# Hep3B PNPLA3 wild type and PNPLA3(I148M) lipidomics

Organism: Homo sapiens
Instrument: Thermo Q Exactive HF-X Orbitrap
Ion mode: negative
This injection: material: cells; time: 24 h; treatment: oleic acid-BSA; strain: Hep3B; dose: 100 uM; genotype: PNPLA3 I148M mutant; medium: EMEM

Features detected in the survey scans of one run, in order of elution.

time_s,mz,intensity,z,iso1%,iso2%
1490,227.9815,5.8e4,-,-,-
1490,713.5375,5.3e4,-,-,-
1491,727.6482,9.4e4,-,-,-
1492,857.5721,5.4e4,-,-,-
1492,248.8903,4.2e4,-,-,-
1492,1097.8596,4.2e4,-,-,-
1492,839.6185,1.1e5,-,-,-
1492,657.4744,7.9e4,1,37,-
1492,841.6282,5.8e4,-,-,-
1493,583.5308,2.6e5,-,-,-
1493,1142.8461,3.9e4,-,-,-
1494,248.9725,3.1e5,-,-,-
1494,720.5897,8.9e4,1,61,-
1494,213.9105,6.3e4,-,-,-
1494,779.7473,3.6e4,-,-,-
1495,794.6324,1.5e5,-,-,-
1495,816.5651,3.9e4,-,-,-
1496,716.6164,5.6e4,-,-,-
1498,762.6008,2.4e5,-,-,-
1498,214.4777,7.0e4,-,-,-
1498,743.6323,4.6e4,-,-,-
1498,249.0308,4.0e4,-,-,-
1499,299.9190,2.8e5,1,13,-
1499,1141.8425,5.2e4,-,-,-
1500,843.5925,2.4e5,1,68,-
1500,232.9301,1.3e5,1,12,-
1500,815.5621,4.7e4,-,-,-
1500,229.9369,4.5e4,-,-,-
1500,825.6322,4.4e4,-,-,-
1501,206.9420,9.3e4,-,-,-
1501,640.9122,4.5e4,-,-,-
1501,229.0899,4.4e4,-,-,-
1501,245.9835,4.0e4,-,-,-
1501,201.9402,3.6e4,-,-,-
1501,236.9299,3.3e5,-,-,-
1501,656.8853,3.0e5,1,10,-
1501,222.8778,2.7e5,-,-,-
1501,204.9399,2.3e5,-,-,-
1501,233.9302,2.2e5,-,-,-
1501,219.8783,2.1e5,-,-,-
1501,234.9291,2.0e5,-,-,-
1501,724.8729,1.8e5,-,-,-
1501,230.9313,1.8e5,-,-,-
1501,238.9318,1.8e5,-,-,-
1501,220.8771,1.8e5,-,-,-
1501,202.9391,1.6e5,-,-,-
1501,216.8792,1.5e5,-,-,-
1501,224.8799,1.3e5,-,-,-
1501,792.8601,1.2e5,-,-,-
1501,218.8775,1.0e5,-,-,-
1501,203.9405,8.9e4,-,-,-
1501,860.8477,6.8e4,-,-,-
1501,572.9241,6.7e4,-,-,-
1501,216.9807,5.3e4,-,-,-
1501,770.8657,4.7e4,-,-,-
1501,876.8222,4.2e4,-,-,-
1501,624.8669,4.1e4,-,-,-
1501,692.8545,3.6e4,-,-,-
1502,468.8964,3.0e5,-,-,-
1502,446.9053,2.9e5,1,7,-
1502,536.8841,2.3e5,-,-,-
1502,514.8927,2.3e5,1,14,-
1502,604.8715,2.0e5,-,-,-
1502,582.8800,1.7e5,1,13,-
1502,566.9030,1.5e5,-,-,-
1502,367.9065,1.4e5,1,14,-
1502,672.8594,1.4e5,-,-,-
1502,650.8673,1.3e5,-,-,-
1502,740.8476,1.1e5,-,-,-
1502,221.8784,1.1e5,-,-,-
1502,634.8912,9.2e4,-,-,-
1502,435.8937,8.8e4,-,-,-
1502,718.8546,8.7e4,-,-,-
1502,808.8339,6.6e4,-,-,-
1502,439.8882,6.4e4,-,-,-
1502,552.8580,6.3e4,-,-,-
1502,702.8786,6.2e4,-,-,-
1502,348.8956,6.2e4,-,-,-
1502,786.8428,5.9e4,-,-,-
1502,666.8427,5.5e4,-,-,-
1502,484.8707,5.4e4,-,-,-
1502,404.9290,5.4e4,-,-,-
1502,274.0878,5.2e4,-,-,-
1502,620.8457,4.7e4,-,-,-
1502,390.8704,4.3e4,-,-,-
1502,734.8303,4.3e4,-,-,-
1502,203.9285,4.3e4,-,-,-
1502,756.8208,4.2e4,-,-,-
1502,475.8867,3.9e4,-,-,-
1502,412.8518,3.7e4,-,-,-
1502,854.8297,3.7e4,-,-,-
1502,540.9046,3.7e4,-,-,-
1502,260.0357,3.6e4,-,-,-
1502,676.8784,3.6e4,-,-,-
1503,430.9281,2.6e5,1,20,16
1503,498.9159,1.5e5,-,-,-
1503,328.9036,8.6e4,-,-,-
1503,394.8918,8.2e4,-,-,-
1503,371.9009,8.2e4,-,-,-
1503,336.9417,8.2e4,-,-,-
1503,424.9113,8.1e4,1,23,-
1503,326.9047,7.1e4,-,-,-
1503,396.8908,6.9e4,-,-,-
1503,462.8798,6.8e4,-,-,-
1503,530.8673,6.6e4,-,-,-
1503,303.9134,6.3e4,-,-,-
1503,416.8834,5.8e4,-,-,-
1503,598.8543,5.6e4,-,-,-
1503,268.9543,5.5e4,-,-,-
1503,556.8802,5.4e4,-,-,-
1503,560.8857,5.3e4,-,-,-
1503,254.9168,4.8e4,-,-,-
1503,472.9168,4.4e4,-,-,-
1503,628.8736,4.0e4,-,-,-
1503,688.8330,3.8e4,-,-,-
1503,420.9048,3.8e4,-,-,-
1503,608.8915,3.7e4,-,-,-
1503,476.9212,3.7e4,-,-,-
1504,288.9365,2.9e5,1,15,12
1504,272.9591,1.2e5,1,24,26
1504,362.8755,1.0e5,1,30,-
1504,356.9239,9.9e4,-,-,-
1504,260.9162,7.9e4,-,-,-
1504,492.8987,5.9e4,-,-,-
1504,408.9339,5.6e4,-,-,-
1504,508.8758,4.9e4,-,-,-
1504,258.9174,4.4e4,-,-,-
1504,789.5487,3.9e4,-,-,-
1504,340.9462,3.8e4,-,-,-
1505,673.4814,4.2e4,-,-,-
1506,288.1398,1.3e5,1,15,-
1508,576.8631,3.7e4,-,-,-
1510,372.9015,1.1e5,1,7,-
1510,440.8887,5.7e4,-,-,-
1510,217.1121,5.6e4,-,-,-
1510,804.5766,4.1e4,-,-,-
1510,258.8715,4.0e4,-,-,-
1511,788.5451,7.1e4,-,-,-
1511,256.8739,5.5e4,-,-,-
1511,570.8467,5.0e4,-,-,-
1512,203.0597,2.1e5,1,9,-
1512,434.8718,7.2e4,1,14,-
1513,232.7636,2.0e5,-,-,-
1513,234.7612,1.4e5,-,-,-
1513,230.7660,1.0e5,-,-,-
1513,214.8789,8.3e4,-,-,-
1513,210.8971,6.8e4,-,-,-
1513,212.8948,4.9e4,-,-,-
1514,322.8867,7.0e4,-,-,-
1514,502.8594,5.5e4,-,-,-
1514,236.7587,4.9e4,-,-,-
1514,305.9174,3.9e4,-,-,-
1517,230.9556,4.3e4,-,-,-
1518,242.9943,7.4e4,-,-,-
1518,256.9550,4.8e4,-,-,-
1519,352.8537,8.4e4,-,-,-
1519,469.7809,6.6e4,-,-,-
1519,348.8592,4.6e4,-,-,-
1522,242.4978,3.7e4,-,-,-
1597,348.8592,1.9e5,1,14,16
1597,352.8536,1.5e5,-,-,-
1597,469.7809,1.3e5,1,17,-
1597,660.7091,1.2e5,1,19,-
1597,511.7919,1.2e5,1,25,-
1597,539.7869,1.1e5,1,26,-
1597,232.9309,7.1e4,1,12,-
1597,390.8705,6.8e4,-,-,-
1597,500.7843,6.4e4,-,-,-
1597,535.7926,6.4e4,-,-,-
1597,299.9190,5.8e4,-,-,-
1597,656.7154,5.3e4,-,-,-
1597,465.7870,4.9e4,-,-,-
1597,557.8336,3.6e4,-,-,-
1607,348.8592,1.2e5,1,22,-
1607,352.8537,1.0e5,-,-,-
1607,469.7809,7.1e4,-,-,-
1607,232.9311,6.0e4,1,11,-
1607,660.7095,5.8e4,-,-,-
1607,390.8702,5.0e4,-,-,-
1607,299.9190,4.5e4,-,-,-
1607,219.8783,3.9e4,-,-,-
